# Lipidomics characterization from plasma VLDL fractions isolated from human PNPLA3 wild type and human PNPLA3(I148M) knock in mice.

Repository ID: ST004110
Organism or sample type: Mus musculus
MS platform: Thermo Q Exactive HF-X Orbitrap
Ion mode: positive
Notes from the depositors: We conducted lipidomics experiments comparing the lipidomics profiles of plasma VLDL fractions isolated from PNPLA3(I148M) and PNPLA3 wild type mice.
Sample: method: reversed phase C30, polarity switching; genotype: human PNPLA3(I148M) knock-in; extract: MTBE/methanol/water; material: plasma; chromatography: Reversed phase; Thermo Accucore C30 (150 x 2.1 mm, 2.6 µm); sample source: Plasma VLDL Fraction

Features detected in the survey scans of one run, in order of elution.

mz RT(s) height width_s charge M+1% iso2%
293.197 1388 1.4e5 15 - - -
252.145 1388 1.3e5 22 - - -
214.217 1388 1.2e5 7 - - -
212.140 1389 1.9e5 19 - - -
213.171 1389 1.5e5 15 - - -
250.130 1389 1.2e5 6 - - -
378.321 1390 1.9e5 29 - - -
735.638 1390 1.8e5 15 - - -
725.688 1390 1.7e5 43 - - -
357.152 1390 1.5e5 30 - - -
270.156 1390 1.2e5 12 - - -
365.136 1391 2.7e5 148 - - -
210.085 1391 2.1e5 103 - - -
224.820 1391 1.4e5 21 - - -
549.539 1391 1.4e5 8 - - -
563.533 1391 1.2e5 6 - - -
466.376 1392 1.5e5 7 - - -
335.978 1392 1.4e5 17 - - -
444.187 1392 1.3e5 9 - - -
944.901 1393 3.6e5 6 1 67 -
524.367 1393 1.8e5 106 - - -
229.105 1393 1.7e5 20 - - -
263.112 1393 1.4e5 16 - - -
226.155 1393 1.4e5 7 - - -
723.521 1393 1.3e5 11 - - -
964.911 1394 2.5e5 69 - - -
948.897 1394 2.1e5 8 1 66 -
212.159 1394 1.6e5 12 - - -
453.398 1394 1.4e5 29 - - -
706.642 1394 1.2e5 5 - - -
897.825 1394 1.8e5 6 - - -
407.335 1394 1.8e5 14 - - -
1071.939 1394 1.5e5 21 - - -
233.201 1394 1.5e5 14 - - -
552.244 1394 1.4e5 6 - - -
419.315 1394 1.3e5 4 - - -
830.710 1395 1.6e5 19 - - -
335.219 1395 1.6e5 30 - - -
669.629 1396 1.7e5 17 - - -
413.324 1396 1.5e5 5 - - -
364.305 1396 1.2e5 11 - - -
216.146 1396 1.2e5 7 - - -
215.079 1397 4.5e5 147 - - -
301.126 1397 2.0e5 93 - - -
329.157 1397 2.0e5 54 - - -
272.186 1397 1.8e5 43 - - -
689.644 1397 1.3e5 16 - - -
215.139 1397 1.3e5 14 - - -
203.150 1398 1.4e5 9 - - -
1049.131 1398 1.3e5 10 - - -
390.298 1399 2.5e5 148 - - -
235.118 1399 1.8e5 11 - - -
267.143 1399 1.6e5 7 - - -
305.158 1399 1.3e5 9 - - -
320.146 1399 1.2e5 5 - - -
765.720 1400 1.8e5 50 - - -
674.620 1400 1.6e5 15 - - -
371.102 1400 1.6e5 10 - - -
249.133 1400 1.5e5 28 - - -
339.214 1400 1.5e5 11 - - -
222.171 1400 1.3e5 11 - - -
269.122 1400 1.2e5 8 - - -
365.229 1400 1.2e5 9 - - -
210.098 1401 2.4e5 203 - - -
798.720 1401 1.8e5 16 - - -
251.125 1401 1.5e5 34 - - -
965.037 1401 1.4e5 8 - - -
311.208 1401 1.3e5 11 - - -
365.155 1401 1.3e5 9 - - -
276.107 1402 4.3e5 151 - - -
547.289 1402 1.6e5 34 - - -
263.187 1402 1.6e5 6 - - -
233.101 1402 1.5e5 23 - - -
264.181 1402 1.4e5 29 - - -
706.594 1402 1.3e5 5 - - -
266.223 1402 1.3e5 8 - - -
918.886 1402 3.0e5 7 1 71 -
309.153 1402 1.7e5 16 - - -
769.693 1402 1.6e5 7 - - -
277.202 1402 1.6e5 62 - - -
273.131 1402 1.4e5 10 - - -
967.881 1403 4.7e5 218 - - -
373.183 1403 2.0e5 100 - - -
1042.027 1403 1.8e5 14 - - -
354.285 1403 1.4e5 7 - - -
213.171 1404 1.3e5 3 - - -
414.270 1404 1.2e5 7 - - -
216.159 1404 1.1e5 14 - - -
801.495 1405 1.4e5 27 - - -
1098.090 1407 2.3e5 193 - - -
212.176 1407 1.9e5 99 - - -
364.305 1408 1.7e5 5 - - -
257.136 1408 1.7e5 50 - - -
830.710 1408 1.5e5 34 - - -
735.638 1408 1.5e5 12 - - -
295.151 1408 1.3e5 13 - - -
322.223 1408 1.1e5 11 - - -
409.198 1409 2.4e5 143 - - -
962.912 1409 2.2e5 10 - - -
255.218 1409 2.0e5 43 - - -
994.072 1409 1.3e5 10 - - -
357.152 1409 1.3e5 6 - - -
349.234 1409 1.1e5 7 - - -
320.146 1409 1.1e5 5 - - -
276.157 1409 1.5e5 19 - - -
205.075 1409 1.2e5 5 - - -
281.172 1410 1.6e5 21 - - -
770.689 1411 2.9e5 148 - - -
381.149 1411 2.7e5 217 - - -
311.256 1411 1.9e5 58 - - -
267.144 1411 1.6e5 28 - - -
499.404 1411 1.4e5 7 - - -
339.250 1411 1.1e5 13 - - -
201.160 1412 2.8e5 242 - - -
338.217 1412 1.8e5 115 - - -
235.118 1412 1.8e5 61 - - -
432.281 1412 1.7e5 29 - - -
217.120 1412 1.7e5 34 - - -
253.191 1412 1.3e5 5 - - -
266.223 1412 1.1e5 7 - - -
726.611 1413 3.2e5 143 - - -
1154.153 1413 1.7e5 21 - - -
211.144 1413 1.4e5 12 - - -
252.145 1413 1.4e5 23 - - -
440.385 1413 1.3e5 12 - - -
476.307 1413 1.2e5 8 - - -
443.183 1414 4.7e5 145 - - -
275.147 1414 2.0e5 70 - - -
420.332 1414 1.9e5 10 - - -
325.198 1414 1.8e5 50 - - -
341.230 1414 1.5e5 10 - - -
257.114 1414 1.4e5 12 - - -
600.469 1414 1.3e5 4 - - -
210.104 1414 1.3e5 7 - - -
946.918 1415 3.9e5 8 1 80 -
791.690 1415 1.6e5 23 - - -
723.523 1415 1.4e5 8 - - -
706.643 1415 1.3e5 7 - - -
233.139 1415 1.2e5 11 - - -
232.165 1416 1.5e5 37 - - -
392.288 1416 1.1e5 9 - - -
549.538 1417 1.5e5 20 - - -
969.890 1417 1.5e5 17 - - -
430.364 1417 1.5e5 9 - - -
233.101 1417 1.4e5 8 - - -
293.197 1417 1.3e5 13 - - -
272.155 1418 3.4e5 149 - - -
787.688 1418 2.4e5 45 - - -
357.152 1418 1.4e5 9 - - -
228.146 1418 1.4e5 19 - - -
419.315 1418 1.4e5 8 - - -
343.234 1418 1.3e5 5 - - -
477.478 1418 1.3e5 11 - - -
1127.124 1418 1.9e5 27 - - -
224.821 1418 1.7e5 15 - - -
1043.031 1418 1.4e5 5 - - -
361.233 1418 1.3e5 16 - - -
349.283 1418 1.2e5 10 - - -
268.140 1419 2.0e5 55 - - -
668.618 1419 1.8e5 53 - - -
413.324 1419 1.3e5 9 - - -
674.620 1420 1.3e5 5 - - -
365.155 1420 1.3e5 5 - - -
322.223 1420 1.2e5 4 - - -
475.394 1421 1.5e5 16 - - -
1071.940 1421 1.4e5 10 - - -
1021.099 1421 1.4e5 6 - - -
466.376 1421 1.3e5 12 - - -
218.108 1421 1.3e5 9 - - -
205.075 1421 1.3e5 12 - - -
219.124 1422 1.6e5 7 - - -
993.068 1422 1.4e5 12 - - -
921.905 1423 2.8e5 11 - - -
215.139 1423 1.3e5 14 - - -
1049.131 1423 1.2e5 5 - - -
739.704 1423 1.2e5 10 - - -
573.901 1424 2.1e5 19 - - -
329.245 1424 1.6e5 20 - - -
740.701 1424 1.4e5 16 - - -
204.124 1425 1.9e5 32 - - -
241.155 1425 1.2e5 7 - - -
209.165 1425 1.7e5 60 - - -
444.186 1425 1.7e5 11 - - -
453.325 1425 1.6e5 98 - - -
669.628 1425 1.5e5 12 - - -
600.468 1425 1.3e5 10 - - -
360.324 1426 2.4e5 142 - - -
294.155 1426 2.1e5 8 - - -
469.393 1426 1.8e5 62 - - -
229.105 1426 1.7e5 8 - - -
409.372 1426 1.5e5 5 - - -
263.112 1426 1.5e5 30 - - -
211.097 1426 1.3e5 20 - - -
201.123 1426 1.2e5 8 - - -
406.329 1427 4.5e5 145 - - -
283.080 1427 3.2e5 217 - - -
343.246 1427 1.7e5 50 - - -
229.191 1427 1.2e5 10 - - -
339.214 1428 1.5e5 13 - - -
327.202 1428 1.2e5 8 - - -
224.159 1428 1.2e5 14 - - -
365.192 1429 2.2e5 96 - - -
571.462 1429 2.1e5 48 - - -
378.321 1429 1.9e5 14 - - -
284.197 1429 1.4e5 9 - - -
344.228 1431 3.5e5 103 - - -
207.149 1431 2.0e5 85 - - -
547.289 1431 1.7e5 16 - - -
429.319 1431 1.7e5 22 - - -
757.693 1431 1.5e5 14 - - -
243.170 1431 1.4e5 5 - - -
361.233 1431 1.4e5 9 - - -
212.149 1432 2.5e5 238 - - -
286.238 1432 1.8e5 71 - - -
325.260 1432 1.6e5 12 - - -
341.194 1433 1.1e5 10 - - -
496.385 1433 1.4e5 7 - - -
240.153 1435 1.6e5 6 - - -
281.234 1435 1.5e5 33 - - -
281.172 1435 1.5e5 18 - - -
1071.940 1435 1.3e5 9 - - -
297.192 1435 1.3e5 11 - - -
335.978 1436 1.7e5 40 - - -
407.335 1436 1.5e5 57 - - -
207.085 1437 3.7e5 148 - - -
667.663 1437 1.5e5 5 - - -
320.146 1437 1.4e5 9 - - -
226.155 1437 1.4e5 4 - - -
280.257 1437 1.2e5 7 - - -
440.314 1438 1.6e5 22 - - -
1021.099 1438 1.5e5 14 - - -
272.186 1438 1.3e5 14 - - -
311.208 1438 1.3e5 15 - - -
349.235 1438 1.1e5 6 - - -
894.885 1439 2.3e5 7 1 75 -
263.187 1439 1.6e5 22 - - -
369.261 1439 1.6e5 15 - - -
273.131 1439 1.4e5 15 - - -
213.171 1440 1.7e5 33 - - -
1127.124 1440 1.6e5 5 - - -
219.124 1440 1.5e5 12 - - -
332.149 1440 1.5e5 20 - - -
270.156 1440 1.4e5 26 - - -
235.192 1440 1.3e5 7 - - -
201.123 1440 1.3e5 10 - - -
518.260 1440 2.0e5 38 - - -
286.134 1440 1.7e5 13 - - -
310.112 1440 1.3e5 9 - - -
249.096 1440 1.3e5 15 - - -
242.125 1440 1.2e5 19 - - -
288.130 1441 1.8e5 53 - - -
217.120 1441 1.5e5 19 - - -
279.158 1441 1.4e5 17 - - -
225.207 1442 1.7e5 23 - - -
238.192 1442 1.5e5 8 - - -
327.202 1443 1.5e5 7 - - -
739.572 1444 4.8e5 144 - - -
249.133 1444 1.8e5 20 - - -
547.289 1444 1.6e5 9 - - -
993.069 1444 1.6e5 13 - - -
287.147 1445 2.5e5 151 - - -
245.136 1445 1.6e5 22 - - -
245.161 1445 1.5e5 6 - - -
406.293 1446 2.2e5 143 - - -
254.161 1446 1.7e5 93 - - -
252.145 1446 1.5e5 27 - - -
293.197 1446 1.4e5 27 - - -
329.157 1446 1.4e5 6 - - -
325.260 1446 1.3e5 9 - - -
740.701 1447 1.7e5 7 - - -
361.233 1447 1.5e5 29 - - -
477.478 1447 1.3e5 8 - - -
293.172 1447 1.8e5 66 - - -
224.150 1447 1.6e5 17 - - -
384.347 1447 1.5e5 44 - - -
323.244 1447 1.2e5 12 - - -
243.170 1447 1.2e5 16 - - -
245.117 1447 1.1e5 6 - - -
315.215 1447 1.0e5 11 - - -
281.233 1448 1.9e5 35 - - -
233.101 1448 1.4e5 6 - - -
409.372 1448 1.2e5 7 - - -
413.324 1449 1.8e5 18 - - -
430.364 1449 1.4e5 3 - - -
240.153 1449 1.3e5 11 - - -
444.186 1449 1.1e5 11 - - -
213.160 1450 4.7e5 594 - - -
814.715 1450 3.0e5 144 - - -
341.157 1450 2.0e5 109 - - -
291.254 1450 1.8e5 49 - - -
335.219 1450 1.8e5 47 - - -
969.890 1450 1.8e5 23 - - -
339.250 1450 1.5e5 11 - - -
281.172 1450 1.5e5 17 - - -
420.332 1450 1.3e5 10 - - -
549.482 1450 1.2e5 5 - - -
705.591 1451 2.8e5 143 1 45 -
419.315 1451 1.8e5 8 - - -
257.136 1451 1.7e5 49 - - -
798.721 1451 1.4e5 9 - - -
266.173 1452 3.2e5 144 - - -
1021.099 1452 1.7e5 8 - - -
993.069 1452 1.7e5 10 - - -
752.637 1452 1.5e5 9 - - -
668.618 1453 2.2e5 52 - - -
252.181 1453 1.8e5 10 - - -
214.180 1453 1.6e5 28 - - -
339.214 1453 1.5e5 37 - - -
216.159 1453 1.1e5 6 - - -
279.106 1454 3.8e5 244 - - -
229.105 1454 1.7e5 54 - - -
204.124 1454 1.3e5 10 - - -
791.690 1454 1.2e5 7 - - -
308.243 1454 2.3e5 220 - - -
875.756 1454 1.5e5 30 - - -
549.538 1454 1.4e5 12 - - -
453.398 1454 1.3e5 17 - - -
307.188 1454 1.3e5 12 - - -
476.307 1454 1.1e5 10 - - -
272.186 1455 1.5e5 10 - - -
220.106 1456 2.1e5 145 - - -
218.108 1456 1.6e5 26 - - -
475.393 1457 1.8e5 49 - - -
286.134 1457 1.4e5 18 - - -
245.161 1457 1.3e5 7 - - -
215.175 1458 2.2e5 154 - - -
378.321 1458 2.1e5 18 - - -
297.167 1458 1.9e5 73 - - -
341.230 1458 1.7e5 25 - - -
1154.153 1458 1.6e5 7 - - -
563.534 1458 1.5e5 10 - - -
215.139 1458 1.5e5 7 - - -
740.701 1458 1.4e5 14 - - -
420.347 1458 1.3e5 10 - - -
437.193 1459 3.1e5 142 - - -
669.629 1459 1.8e5 17 - - -
245.136 1459 1.7e5 18 - - -
638.628 1459 1.6e5 10 - - -
466.376 1459 1.5e5 21 - - -
305.157 1459 1.5e5 18 - - -
349.283 1459 1.1e5 13 - - -
339.139 1460 4.3e5 217 - - -
311.208 1460 1.3e5 22 - - -
202.144 1461 2.3e5 148 - - -
343.246 1461 2.2e5 73 - - -
341.193 1461 2.1e5 24 - - -
264.181 1461 1.8e5 4 - - -
224.820 1461 1.6e5 37 - - -
815.717 1461 1.5e5 36 - - -
329.157 1461 1.5e5 21 - - -
219.124 1461 1.4e5 11 - - -
714.659 1461 1.3e5 4 - - -
291.254 1461 1.8e5 18 - - -
1127.125 1461 1.8e5 24 - - -
757.693 1461 1.4e5 18 - - -
381.341 1462 1.7e5 18 - - -
357.188 1462 1.0e5 5 - - -
725.687 1463 1.3e5 10 - - -
310.112 1464 1.5e5 14 - - -
252.108 1464 1.5e5 7 - - -
365.155 1464 1.4e5 4 - - -
258.156 1465 2.0e5 98 - - -
335.978 1465 1.2e5 6 - - -
706.643 1465 1.0e5 11 - - -
706.594 1466 1.7e5 14 - - -
509.475 1466 1.2e5 6 - - -
294.148 1466 1.2e5 5 - - -
261.196 1467 2.5e5 30 - - -
246.120 1467 2.4e5 55 - - -
483.272 1467 2.1e5 144 - - -
1042.027 1467 2.0e5 97 1 69 -
296.133 1467 1.5e5 12 - - -
269.211 1467 1.4e5 10 - - -
744.674 1468 2.2e5 140 - - -
444.324 1468 2.1e5 143 - - -
295.151 1468 1.6e5 9 - - -
546.285 1468 4.0e5 150 - - -
378.321 1468 1.8e5 4 - - -
232.166 1468 1.5e5 7 - - -
211.144 1468 1.4e5 31 - - -
203.150 1468 1.3e5 4 - - -
413.266 1469 4.5e5 146 - - -
571.461 1469 2.1e5 24 - - -
321.264 1469 1.9e5 101 - - -
240.153 1469 1.6e5 52 - - -
293.172 1469 1.5e5 12 - - -
392.288 1469 1.4e5 7 - - -
257.070 1469 1.3e5 5 - - -
993.068 1470 1.4e5 11 - - -
533.541 1470 1.3e5 8 - - -
212.195 1470 1.2e5 7 - - -
275.147 1471 1.7e5 10 - - -
573.901 1471 1.5e5 6 - - -
527.435 1472 2.8e5 150 - - -
1126.122 1472 1.9e5 56 - - -
1021.100 1472 1.7e5 26 - - -
233.101 1472 1.2e5 10 - - -
353.229 1472 1.2e5 5 - - -
659.604 1473 2.5e5 215 - - -
743.678 1473 2.0e5 96 - - -
